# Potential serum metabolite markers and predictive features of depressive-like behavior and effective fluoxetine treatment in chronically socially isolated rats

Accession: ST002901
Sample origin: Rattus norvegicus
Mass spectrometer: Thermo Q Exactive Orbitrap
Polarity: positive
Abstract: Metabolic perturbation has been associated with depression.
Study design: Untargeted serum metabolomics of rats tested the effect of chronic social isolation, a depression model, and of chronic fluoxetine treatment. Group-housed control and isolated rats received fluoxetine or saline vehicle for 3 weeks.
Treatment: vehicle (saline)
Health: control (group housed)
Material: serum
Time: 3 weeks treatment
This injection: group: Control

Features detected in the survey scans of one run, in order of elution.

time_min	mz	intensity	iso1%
24.79	83.0807	3.5e4	-
24.84	60.0559	2.3e5	-
24.90	141.1132	2.1e5	-
25.01	116.0704	3.4e5	-
25.01	114.0912	2.4e5	-
25.07	61.0398	4.2e5	-
25.07	61.0286	1.4e5	-
25.07	111.9843	1.9e4	-
25.29	155.9736	3.7e4	-
25.35	83.0577	4.0e5	-
25.40	60.0559	2.3e5	-
25.40	83.0660	6.5e4	-
25.46	84.0573	4.6e5	-
25.46	114.0660	2.2e5	-
25.46	72.0808	1.4e5	-
25.46	167.9983	2.3e4	-
25.52	123.0853	1.6e6	-
25.52	104.1068	1.2e6	-
25.52	144.9819	1.2e6	-
25.52	84.0806	8.4e5	-
25.52	123.0551	5.3e5	-
25.52	132.1017	4.5e5	-
25.52	61.0398	4.3e5	-
25.52	90.0548	3.1e5	-
25.52	114.0912	2.5e5	-
25.52	141.1132	2.2e5	-
25.52	67.0417	1.7e5	-
25.52	61.0286	1.3e5	-
25.52	133.0632	2.7e4	-
25.52	101.0610	1.9e4	-
25.57	118.0861	7.6e5	-
25.57	116.0704	3.2e5	-
25.57	74.0941	2.5e4	-
25.57	238.0864	1.9e4	-
25.63	88.0755	1.1e6	-
25.63	130.1589	6.4e5	-
25.63	74.0600	3.0e5	-
25.63	79.0290	2.8e5	-
25.63	209.9457	4.0e4	-
25.68	88.0391	3.3e5	-
25.68	83.0398	4.4e4	-
25.68	240.1056	3.2e4	-
25.68	96.0569	2.3e4	-
25.74	83.0686	5.9e4	-
25.85	104.1068	1.0e6	-
25.85	64.0159	7.1e5	-
25.85	84.0573	5.2e5	-
25.91	82.0480	2.8e5	-
25.91	67.0417	1.8e5	-
25.91	83.0804	4.2e4	-
25.91	133.0629	2.0e4	-
25.97	118.0861	7.5e5	-
26.03	144.1382	1.9e4	-
26.03	80.0325	1.8e4	-
26.08	67.0417	2.1e5	-
26.08	72.0807	1.4e5	-
26.08	83.0525	7.5e4	-
26.14	116.0704	2.9e5	-
26.19	133.0631	2.4e4	-
26.31	83.0683	6.4e4	-
26.31	240.1053	1.9e4	-
26.36	83.0799	3.5e4	-
26.36	192.9441	1.9e4	-
26.42	74.0965	1.7e6	-
26.42	83.0514	7.5e4	-
26.53	132.1017	5.1e5	-
26.59	130.1589	4.3e5	-
26.76	104.1068	1.4e6	-
26.76	61.0399	3.8e5	-
26.76	67.0417	1.8e5	-
26.81	88.0392	3.9e5	-
26.81	60.0810	4.9e4	-
26.81	83.0819	2.8e4	-
26.81	83.0838	2.0e4	-
26.92	82.0480	3.2e5	-
26.98	132.1017	6.0e5	-
26.98	67.0292	4.1e4	-
27.03	116.0705	3.4e5	-
27.03	106.0524	5.5e4	-
27.03	83.0396	4.6e4	-
27.03	133.0632	2.6e4	-
27.09	104.1068	1.4e6	-
27.09	64.0159	6.8e5	-
27.09	84.0573	6.1e5	-
27.09	130.0861	3.2e5	-
27.09	61.0286	8.2e4	-
27.09	520.5072	2.6e4	-
27.15	67.0417	2.1e5	-
27.15	83.0803	6.4e4	-
27.15	165.9252	2.9e4	-
27.20	83.0513	6.7e4	-
27.32	74.0964	1.2e6	-
27.32	61.0399	4.7e5	-
27.32	88.0391	4.4e5	-
27.32	82.0480	3.3e5	-
27.32	83.0447	3.2e4	-
27.32	95.0562	2.5e4	-
27.37	197.0004	1.7e6	4
27.37	138.9950	1.6e6	-
27.37	224.0111	1.3e6	7
27.37	180.0215	7.7e5	-
27.37	196.0164	5.6e5	-
27.37	139.9876	4.3e5	-
27.37	180.9894	3.8e5	-
27.37	181.0140	3.8e5	-
27.37	223.9879	3.6e5	-
27.37	141.9579	3.1e5	-
27.37	157.0056	2.9e5	-
27.37	169.9769	2.6e5	-
27.37	181.9879	2.3e5	-
27.37	130.5331	2.0e5	-
27.37	110.5215	2.0e5	-
27.37	141.9830	1.7e5	-
27.37	60.0558	1.6e5	-
27.37	131.5333	1.5e5	-
27.37	354.9309	1.5e5	-
27.37	153.0106	1.4e5	-
27.37	137.9871	1.3e5	-
27.37	186.9806	1.3e5	-
27.37	72.0807	1.3e5	-
27.37	103.9550	1.3e5	-
27.37	128.9505	1.1e5	-
27.37	136.9997	1.0e5	-
27.37	113.9632	1.0e5	-
27.37	200.9961	1.0e5	-
27.37	152.9946	9.8e4	-
27.37	155.9735	9.8e4	-
27.37	179.0137	9.5e4	-
27.37	222.0159	8.8e4	-
27.37	238.0268	8.8e4	-
27.37	195.9930	8.6e4	-
27.37	97.9681	8.6e4	-
27.37	228.0071	8.6e4	-
27.37	111.0200	8.6e4	-
27.37	183.9850	8.3e4	-
27.37	195.0051	7.4e4	-
27.37	109.5214	6.9e4	-
27.37	201.9905	6.5e4	-
27.37	153.9930	5.9e4	-
27.37	105.9532	5.3e4	-
27.37	178.9904	4.5e4	-
27.37	67.0291	4.5e4	-
27.37	137.9981	4.4e4	-
27.37	133.0632	2.9e4	-
27.37	145.9790	2.9e4	-
27.37	223.0143	2.3e4	-
27.43	124.0392	1.4e5	-
27.49	108.0680	3.5e5	-
27.49	83.0654	8.7e4	-
27.49	83.0475	4.6e4	-
27.49	139.0500	3.6e4	-
27.49	153.0656	2.5e4	-
27.71	67.0417	2.8e5	-
27.71	83.0515	1.0e5	-
27.71	67.0292	4.2e4	-
27.77	84.0572	7.0e5	-
27.77	132.1017	6.6e5	-
27.77	61.0398	5.1e5	2
27.77	90.0548	3.6e5	-
27.77	82.0526	5.6e4	-
27.77	200.2370	1.8e4	-
27.83	83.0544	9.7e4	-
27.83	83.0489	5.7e4	-
27.83	102.0797	1.9e4	-
27.88	104.1068	1.5e6	-
27.94	83.0515	9.9e4	-
27.94	135.0788	1.8e4	-
27.99	60.0558	1.2e5	-
28.05	61.0398	5.8e5	-
28.05	106.0524	5.6e4	-
28.05	100.0721	3.6e4	-
28.17	83.0680	1.5e5	-
28.22	60.0446	1.1e6	-
28.22	116.0704	4.4e5	-
28.28	83.0402	6.4e4	-
28.28	83.0751	4.2e4	-
28.28	241.0012	2.9e4	-
28.28	80.0325	2.1e4	-
28.33	84.0573	7.2e5	-
28.33	67.0417	2.0e5	-
28.33	83.0525	1.1e5	-
28.33	191.9617	1.9e4	-
28.39	133.0631	2.6e4	-
28.45	60.0446	1.3e6	-
28.45	118.0861	8.2e5	-
28.45	84.0806	8.1e5	-
28.45	74.0964	7.1e5	-
28.45	88.0392	5.9e5	-
28.45	83.0679	1.2e5	-
28.45	83.0404	8.3e4	-
28.45	96.0573	3.1e4	-
28.45	759.5696	2.9e4	-
28.45	121.0394	2.1e4	-
28.45	165.1119	1.8e4	-
28.51	84.0573	7.2e5	-
28.51	61.0398	6.4e5	-
28.51	83.0805	5.6e4	-
28.51	822.7504	1.9e4	-
28.56	782.5652	2.4e4	-
28.56	132.5310	2.4e4	-
28.56	83.0101	2.3e4	-
28.56	137.9982	2.1e4	-
28.56	80.0324	2.1e4	-
28.62	67.0417	2.2e5	-
28.62	130.5332	5.4e4	-
28.62	89.5065	4.4e4	-
28.73	172.9560	1.0e5	-
28.73	83.0808	6.7e4	-
28.73	110.5216	4.5e4	-
28.73	215.9793	4.4e4	-
28.73	230.9146	2.7e4	-
28.73	61.0413	2.2e4	-
28.73	83.1103	2.0e4	-
28.79	84.0806	8.6e5	-
28.79	118.0861	8.2e5	-
28.79	61.0398	7.0e5	-
28.79	130.0861	4.0e5	-
28.79	118.1225	1.1e5	-
28.79	83.0703	9.0e4	-
28.79	83.0756	4.8e4	-
28.79	758.5667	4.4e4	-
28.79	356.3515	4.1e4	-
28.79	124.0887	3.6e4	-
28.79	810.5968	2.9e4	57
28.79	760.5797	2.5e4	-
28.85	83.0582	8.6e5	-
28.85	83.0686	1.6e5	-
28.85	205.0168	2.0e4	-
28.85	282.2782	1.8e4	-
28.90	83.0513	1.5e5	-
28.90	83.0726	5.5e4	-
28.90	199.9749	4.1e4	-
28.90	786.5973	2.2e4	-
28.90	130.0496	1.9e4	-
28.96	83.0659	9.5e4	-
29.02	84.0610	3.7e4	-
29.02	174.9531	3.1e4	-
29.02	232.9882	1.9e4	-
29.08	83.0629	7.8e5	-
29.08	132.1017	4.9e5	-
29.13	60.0446	1.4e6	4
29.13	84.0573	1.0e6	5
29.13	101.0708	2.1e5	-
29.13	141.1020	3.6e4	-
29.25	213.9825	1.4e5	-
29.25	68.0450	2.0e4	-
29.31	104.1069	1.5e6	-
29.36	83.0649	1.4e5	-
29.42	83.0404	5.9e4	-
29.48	342.3358	9.5e5	22
29.48	118.0861	8.5e5	-
29.48	88.0391	6.6e5	-
29.48	74.0963	5.9e5	-
29.48	86.0962	5.6e5	-
29.48	61.0398	5.2e5	-
29.48	370.3670	4.8e5	23
29.48	366.3358	4.7e5	27
29.48	390.3357	2.6e5	23
29.48	368.3515	2.1e5	23
29.48	156.0418	5.3e4	-
29.48	94.0651	4.4e4	-
29.48	129.1383	4.0e4	-
29.48	416.3513	2.8e4	-
29.48	146.1173	2.1e4	-
29.48	111.0916	1.9e4	-
29.48	760.5790	1.8e4	-
29.54	116.0704	4.2e5	-
29.60	83.0421	4.9e4	-
29.66	83.0685	1.4e5	-
29.72	88.0392	6.2e5	-
29.72	132.1017	5.0e5	-
29.72	61.0398	4.5e5	-
29.72	83.0697	7.0e4	-
29.83	104.1069	1.3e6	-
29.83	74.0964	4.1e5	-
30.01	84.0573	4.8e5	-
30.07	118.0861	5.0e5	-
30.07	60.0446	4.4e5	-
30.07	61.0398	2.5e5	-
30.13	130.0861	3.2e5	-
30.13	82.0480	2.6e5	-
30.13	81.0472	4.2e4	-
30.13	95.0633	1.8e4	-
30.25	83.0577	4.4e5	-
30.31	64.0159	2.3e5	-
30.31	84.0661	5.7e4	-
30.37	83.0400	4.5e4	-
30.43	88.0392	4.9e5	-
30.43	118.0861	4.4e5	-
30.43	108.0680	3.4e5	-
30.49	83.0804	3.8e4	-
30.54	82.0480	2.4e5	-
30.54	67.0417	1.3e5	-
30.60	81.0425	4.1e4	-
30.84	83.0403	3.3e4	-
30.84	83.0815	2.9e4	-
30.84	133.0632	1.9e4	-
30.90	118.0861	5.1e5	-
30.90	60.0446	4.5e5	-
30.90	74.0964	4.1e5	-
30.90	130.0861	4.0e5	-
30.90	342.3359	3.5e5	23
30.90	366.3358	1.7e5	21
30.90	118.1224	1.5e5	9
30.90	390.3358	9.2e4	-
30.90	368.3515	7.7e4	-
30.90	371.3706	5.3e4	-
30.90	356.3514	2.2e4	-
30.90	100.0789	1.8e4	-
30.90	125.1072	1.8e4	-
30.96	104.1068	1.0e6	6
31.02	108.0680	3.5e5	-
31.31	84.0573	4.0e5	-
31.31	100.0780	5.4e4	-
31.38	83.0520	5.9e4	-
31.55	88.0393	5.1e5	-
31.55	132.1019	3.9e5	-
31.61	118.0861	4.6e5	-
31.61	84.0574	4.4e5	-
31.61	108.0680	3.5e5	-
31.61	72.0807	9.3e4	-
31.67	67.0417	1.4e5	-
31.67	133.0631	1.8e4	-
31.73	83.0526	7.6e4	-
31.73	83.0680	7.2e4	-
31.85	83.0802	3.9e4	-
31.85	133.0632	2.0e4	-
31.91	84.0573	4.1e5	-
31.91	83.0810	3.9e4	-
31.97	83.0411	3.6e4	-
32.02	116.0705	4.0e5	-
32.14	104.1068	1.2e6	5
32.14	74.0963	4.1e5	-
32.20	118.0861	4.1e5	-
32.26	82.0482	2.0e5	-
32.44	130.0861	3.6e5	-
32.56	61.0399	1.7e5	-
32.56	83.0686	6.4e4	-
32.67	104.1068	1.2e6	-
32.67	118.0860	4.8e5	-
32.67	116.0704	4.2e5	-
32.67	118.1224	1.1e5	-
32.67	88.1118	6.7e4	-
32.67	371.3706	3.6e4	-
32.79	83.0576	4.3e5	-
